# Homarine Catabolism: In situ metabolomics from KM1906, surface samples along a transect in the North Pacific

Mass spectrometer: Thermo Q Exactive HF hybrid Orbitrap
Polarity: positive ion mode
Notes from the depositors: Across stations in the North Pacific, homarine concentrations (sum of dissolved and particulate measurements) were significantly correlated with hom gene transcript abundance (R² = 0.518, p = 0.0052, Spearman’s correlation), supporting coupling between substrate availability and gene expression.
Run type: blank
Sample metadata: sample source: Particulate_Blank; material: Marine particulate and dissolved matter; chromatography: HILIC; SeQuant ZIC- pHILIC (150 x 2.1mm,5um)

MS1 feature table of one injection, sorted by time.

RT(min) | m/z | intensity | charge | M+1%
19.39 | 278.995 | 3.8e4 | - | -
19.39 | 647.885 | 3.6e4 | - | -
19.39 | 137.056 | 3.4e4 | - | -
19.39 | 85.051 | 3.0e4 | - | -
19.40 | 95.546 | 5.2e4 | - | -
19.40 | 242.996 | 4.0e4 | - | -
19.40 | 106.038 | 3.3e4 | - | -
19.40 | 181.123 | 3.3e4 | - | -
19.40 | 242.000 | 3.0e4 | - | -
19.42 | 241.155 | 4.4e4 | - | -
19.42 | 171.138 | 4.2e4 | - | -
19.42 | 126.035 | 3.6e4 | - | -
19.42 | 122.687 | 3.5e4 | - | -
19.42 | 145.028 | 3.2e4 | - | -
19.43 | 227.241 | 4.5e4 | - | -
19.43 | 262.050 | 3.1e4 | - | -
19.43 | 202.040 | 3.0e4 | - | -
19.46 | 85.077 | 1.0e5 | - | -
19.46 | 83.536 | 8.6e4 | - | -
19.46 | 101.071 | 5.3e4 | - | -
19.48 | 122.072 | 3.5e4 | - | -
19.48 | 426.949 | 2.9e4 | - | -
19.48 | 73.066 | 2.8e4 | - | -
19.49 | 367.095 | 7.6e4 | - | -
19.49 | 308.991 | 5.0e4 | - | -
19.49 | 202.180 | 4.7e4 | - | -
19.49 | 215.164 | 4.0e4 | - | -
19.49 | 302.998 | 3.8e4 | - | -
19.49 | 183.036 | 3.4e4 | - | -
19.49 | 397.972 | 3.2e4 | - | -
19.49 | 424.264 | 3.2e4 | - | -
19.49 | 177.026 | 3.1e4 | - | -
19.49 | 130.086 | 3.0e4 | - | -
19.51 | 336.326 | 4.2e4 | - | -
19.51 | 159.008 | 4.1e4 | - | -
19.51 | 499.952 | 3.9e4 | - | -
19.51 | 140.067 | 3.8e4 | - | -
19.51 | 343.296 | 3.6e4 | - | -
19.51 | 88.051 | 3.4e4 | - | -
19.51 | 324.969 | 3.2e4 | - | -
19.51 | 85.052 | 3.0e4 | - | -
19.51 | 112.076 | 2.8e4 | - | -
19.52 | 77.039 | 6.2e4 | - | -
19.52 | 544.939 | 3.5e4 | - | -
19.52 | 116.953 | 3.3e4 | - | -
19.54 | 98.995 | 1.2e5 | - | -
19.54 | 87.056 | 4.0e4 | - | -
19.54 | 123.396 | 3.6e4 | - | -
19.54 | 297.049 | 3.4e4 | - | -
19.54 | 470.939 | 3.3e4 | - | -
19.54 | 218.003 | 3.2e4 | - | -
19.55 | 142.002 | 1.0e5 | - | -
19.55 | 201.018 | 4.5e4 | - | -
19.55 | 217.006 | 4.0e4 | - | -
19.55 | 180.073 | 3.1e4 | - | -
19.55 | 242.000 | 3.0e4 | - | -
19.57 | 229.950 | 4.7e4 | - | -
19.57 | 370.991 | 4.3e4 | - | -
19.57 | 98.989 | 3.7e4 | - | -
19.57 | 454.961 | 3.3e4 | - | -
19.57 | 133.967 | 3.0e4 | - | -
19.57 | 368.958 | 2.9e4 | - | -
19.57 | 160.181 | 2.9e4 | - | -
19.58 | 339.264 | 3.4e4 | - | -
19.58 | 142.123 | 3.2e4 | - | -
19.58 | 153.091 | 3.0e4 | - | -
19.58 | 227.024 | 2.9e4 | - | -
19.60 | 274.274 | 3.2e4 | - | -
19.61 | 216.095 | 8.9e4 | - | -
19.61 | 99.971 | 3.3e4 | - | -
19.63 | 71.030 | 3.4e4 | - | -
19.64 | 172.153 | 3.3e4 | - | -
19.64 | 251.985 | 3.2e4 | - | -
19.64 | 139.112 | 3.0e4 | - | -
19.64 | 316.000 | 3.0e4 | - | -
19.66 | 83.039 | 5.3e4 | - | -
19.66 | 197.995 | 3.4e4 | - | -
19.66 | 289.984 | 3.0e4 | - | -
19.67 | 145.028 | 3.6e4 | - | -
19.67 | 177.026 | 3.4e4 | - | -
19.67 | 454.961 | 3.0e4 | - | -
19.69 | 290.269 | 3.1e4 | - | -
19.69 | 98.978 | 3.0e4 | - | -
19.69 | 211.097 | 2.9e4 | - | -
19.71 | 140.997 | 1.3e5 | - | -
19.71 | 247.961 | 6.1e4 | - | -
19.72 | 542.941 | 4.8e4 | - | -
19.72 | 647.885 | 4.4e4 | - | -
19.72 | 398.968 | 4.0e4 | - | -
19.72 | 394.007 | 3.6e4 | - | -
19.72 | 217.007 | 3.6e4 | - | -
19.74 | 144.139 | 3.4e4 | - | -
19.74 | 452.928 | 3.2e4 | - | -
19.75 | 496.918 | 7.5e4 | - | -
19.75 | 126.035 | 5.0e4 | - | -
19.75 | 242.996 | 3.8e4 | - | -
19.77 | 74.061 | 1.2e5 | - | -
19.77 | 228.232 | 4.3e4 | - | -
19.77 | 343.154 | 4.0e4 | - | -
19.77 | 167.107 | 3.3e4 | - | -
